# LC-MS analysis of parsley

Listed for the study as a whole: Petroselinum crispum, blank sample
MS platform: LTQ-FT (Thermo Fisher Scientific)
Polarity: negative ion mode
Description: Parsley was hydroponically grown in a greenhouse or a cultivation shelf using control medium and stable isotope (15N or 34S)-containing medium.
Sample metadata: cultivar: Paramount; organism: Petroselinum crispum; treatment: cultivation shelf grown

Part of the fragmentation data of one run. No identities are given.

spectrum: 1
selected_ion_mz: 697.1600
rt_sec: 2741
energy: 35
masses: [329.227, 359.378, 473.171, 503.508, 521.452, 563.317, 617.601, 636.564, 637.427, 661.512, 666.332, 667.648, 678.750, 679.556]
heights: [4, 30, 4, 7, 80, 5, 6, 6, 5, 5, 4, 15, 17, 100]

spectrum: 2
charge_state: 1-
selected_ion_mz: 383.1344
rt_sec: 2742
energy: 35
masses: [164.077, 179.079]
heights: [36, 100]

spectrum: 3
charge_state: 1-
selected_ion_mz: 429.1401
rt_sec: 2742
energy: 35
masses: [383.204]
heights: [100]

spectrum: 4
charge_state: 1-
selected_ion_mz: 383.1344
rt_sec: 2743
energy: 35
masses: [163.966, 179.034]
heights: [38, 100]

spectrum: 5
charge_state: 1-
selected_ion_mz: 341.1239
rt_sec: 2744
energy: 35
masses: [164.087, 179.028]
heights: [10, 100]

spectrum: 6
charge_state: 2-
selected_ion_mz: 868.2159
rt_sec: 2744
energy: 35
masses: [485.130, 536.502, 545.425, 563.231, 659.477, 692.492, 693.288, 695.268, 707.268, 735.578, 824.524, 825.468, 850.350, 1174.079]
heights: [41, 59, 47, 85, 42, 91, 48, 52, 61, 56, 55, 58, 86, 100]

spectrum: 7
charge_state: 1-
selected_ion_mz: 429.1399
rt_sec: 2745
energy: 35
masses: [179.104, 297.198, 349.227, 383.214, 414.373]
heights: [11, 35, 7, 100, 4]

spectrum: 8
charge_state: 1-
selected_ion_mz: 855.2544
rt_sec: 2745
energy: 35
masses: [383.264, 563.259, 611.366, 675.096, 679.429, 693.200, 693.933, 698.282, 766.096, 767.451, 811.068, 823.435, 836.417, 837.639]
heights: [40, 23, 16, 39, 65, 100, 32, 16, 44, 73, 68, 15, 54, 42]

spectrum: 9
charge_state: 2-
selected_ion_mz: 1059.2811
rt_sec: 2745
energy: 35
masses: [495.639, 529.819, 616.290, 647.440, 732.979, 755.250, 790.426, 883.833, 895.189, 955.329, 1010.436, 1015.761, 1039.331, 1041.603]
heights: [100, 18, 37, 21, 22, 42, 40, 44, 26, 27, 20, 60, 34, 99]

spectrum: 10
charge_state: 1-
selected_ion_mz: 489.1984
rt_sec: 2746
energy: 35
masses: [174.944, 313.264, 345.192, 387.207, 427.268, 429.237, 443.309, 471.276]
heights: [4, 7, 9, 5, 3, 11, 100, 22]

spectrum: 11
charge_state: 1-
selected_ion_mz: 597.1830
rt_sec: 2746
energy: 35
masses: [174.989, 193.065, 211.106, 227.147, 234.957, 269.152, 337.208, 407.338, 465.517, 537.154, 553.198, 565.303, 579.192]
heights: [3, 39, 38, 100, 16, 6, 30, 17, 4, 6, 5, 7, 15]

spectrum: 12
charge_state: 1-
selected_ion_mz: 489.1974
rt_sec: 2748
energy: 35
masses: [174.962, 285.072, 313.127, 345.234, 387.261, 427.225, 429.200, 443.341, 453.436, 471.352]
heights: [6, 4, 4, 9, 4, 4, 5, 100, 4, 16]

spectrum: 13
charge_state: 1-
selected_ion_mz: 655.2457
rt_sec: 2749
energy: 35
masses: [347.292, 397.341, 457.308, 474.548, 479.654, 489.044, 492.240, 493.522, 511.222, 513.351, 553.345, 593.489, 611.310, 637.371]
heights: [18, 10, 77, 20, 27, 11, 11, 12, 100, 11, 22, 11, 45, 43]

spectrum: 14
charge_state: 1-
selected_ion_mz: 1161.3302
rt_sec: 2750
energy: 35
masses: [449.426, 597.366, 605.673, 695.636, 707.911, 774.692, 792.441, 879.329, 890.406, 1083.778, 1117.159, 1130.878]
heights: [21, 21, 9, 22, 22, 100, 50, 23, 41, 28, 31, 26]

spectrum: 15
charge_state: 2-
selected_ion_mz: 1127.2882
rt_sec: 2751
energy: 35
masses: [563.460, 596.973, 640.972, 803.801, 833.360, 922.302, 951.623, 955.591, 965.103, 988.711, 1109.447]
heights: [100, 15, 4, 5, 5, 10, 18, 39, 13, 3, 28]

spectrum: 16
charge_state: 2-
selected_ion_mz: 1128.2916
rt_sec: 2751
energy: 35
masses: [563.226, 564.025, 886.501, 1083.616]
heights: [100, 9, 5, 4]

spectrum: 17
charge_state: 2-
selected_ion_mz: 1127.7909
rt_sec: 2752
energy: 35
masses: [563.311]
heights: [100]

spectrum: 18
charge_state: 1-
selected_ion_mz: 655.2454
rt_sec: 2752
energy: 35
masses: [215.093, 218.210, 325.065, 457.164, 493.339, 507.058, 509.338, 511.273, 533.248, 553.267, 593.200, 611.283, 617.383, 637.292]
heights: [9, 7, 9, 52, 8, 5, 5, 100, 10, 46, 10, 82, 5, 32]

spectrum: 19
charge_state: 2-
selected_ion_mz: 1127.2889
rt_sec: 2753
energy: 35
masses: [539.184, 563.516, 856.375, 902.630, 923.804, 946.906, 950.675, 1095.508]
heights: [75, 80, 57, 41, 35, 57, 39, 100]

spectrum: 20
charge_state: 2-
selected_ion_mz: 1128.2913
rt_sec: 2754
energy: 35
masses: [410.203, 447.346, 563.206, 564.336, 623.643, 793.409, 866.279, 909.478, 965.321, 966.204, 997.952, 1007.484, 1091.280, 1109.475]
heights: [19, 39, 100, 38, 43, 59, 22, 21, 12, 23, 47, 30, 14, 57]

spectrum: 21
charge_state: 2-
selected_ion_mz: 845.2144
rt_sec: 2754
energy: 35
masses: [345.482, 507.529, 563.348, 665.331, 668.368, 669.464, 683.327, 701.381, 743.492, 799.994, 800.690, 826.503, 827.502, 1126.838]
heights: [15, 14, 72, 12, 33, 55, 19, 18, 20, 17, 16, 78, 100, 74]

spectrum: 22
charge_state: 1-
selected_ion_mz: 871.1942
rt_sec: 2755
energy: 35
masses: [471.430, 563.336, 623.171, 690.375, 709.217, 782.089, 782.748, 783.371, 784.908, 794.582, 826.542, 827.364, 852.581, 853.459]
heights: [18, 23, 14, 24, 13, 24, 19, 18, 24, 13, 100, 57, 21, 19]

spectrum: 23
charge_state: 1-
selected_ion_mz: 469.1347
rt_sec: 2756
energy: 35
masses: [325.081, 367.249]
heights: [100, 5]

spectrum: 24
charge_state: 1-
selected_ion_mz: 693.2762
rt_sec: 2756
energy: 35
masses: [335.255, 517.228, 518.231, 536.370, 537.502, 548.317, 561.483, 595.480, 631.929, 646.983, 651.151, 661.137, 674.878, 675.576]
heights: [23, 26, 15, 100, 39, 21, 22, 15, 19, 94, 27, 50, 53, 26]

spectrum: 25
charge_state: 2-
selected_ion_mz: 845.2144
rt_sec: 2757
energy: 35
masses: [507.441, 563.363, 665.747, 668.229, 669.464, 683.368, 701.437, 743.345, 783.760, 800.365, 801.505, 808.497, 826.432, 827.520]
heights: [12, 15, 10, 22, 54, 31, 30, 13, 14, 14, 15, 15, 100, 81]

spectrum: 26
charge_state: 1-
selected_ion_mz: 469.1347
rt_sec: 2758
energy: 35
masses: [325.170, 367.107]
heights: [100, 7]

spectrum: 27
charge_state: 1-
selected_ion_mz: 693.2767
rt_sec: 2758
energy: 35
masses: [335.176, 336.164, 415.077, 504.165, 536.256, 633.282, 647.163, 661.437, 675.469]
heights: [10, 5, 3, 12, 100, 3, 14, 24, 8]

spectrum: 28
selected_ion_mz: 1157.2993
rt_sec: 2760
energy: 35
masses: [520.142, 525.483, 563.313, 601.489, 628.521, 648.160, 654.212, 813.353, 822.428, 863.555, 901.253, 912.681, 980.542, 1125.227]
heights: [18, 9, 43, 8, 8, 100, 12, 7, 23, 9, 26, 17, 8, 10]

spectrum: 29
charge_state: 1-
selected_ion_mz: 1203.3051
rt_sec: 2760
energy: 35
masses: [545.225, 557.332, 593.230, 621.224, 939.663, 1081.613, 1154.472, 1159.453, 1160.700, 1168.638, 1183.241, 1184.066, 1185.003, 1185.747]
heights: [28, 38, 79, 63, 36, 66, 38, 36, 31, 72, 61, 100, 52, 55]

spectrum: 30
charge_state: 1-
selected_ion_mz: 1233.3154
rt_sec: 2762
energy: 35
masses: [374.347, 484.402, 762.274, 1171.558, 1188.380, 1193.884]
heights: [21, 38, 32, 100, 42, 44]
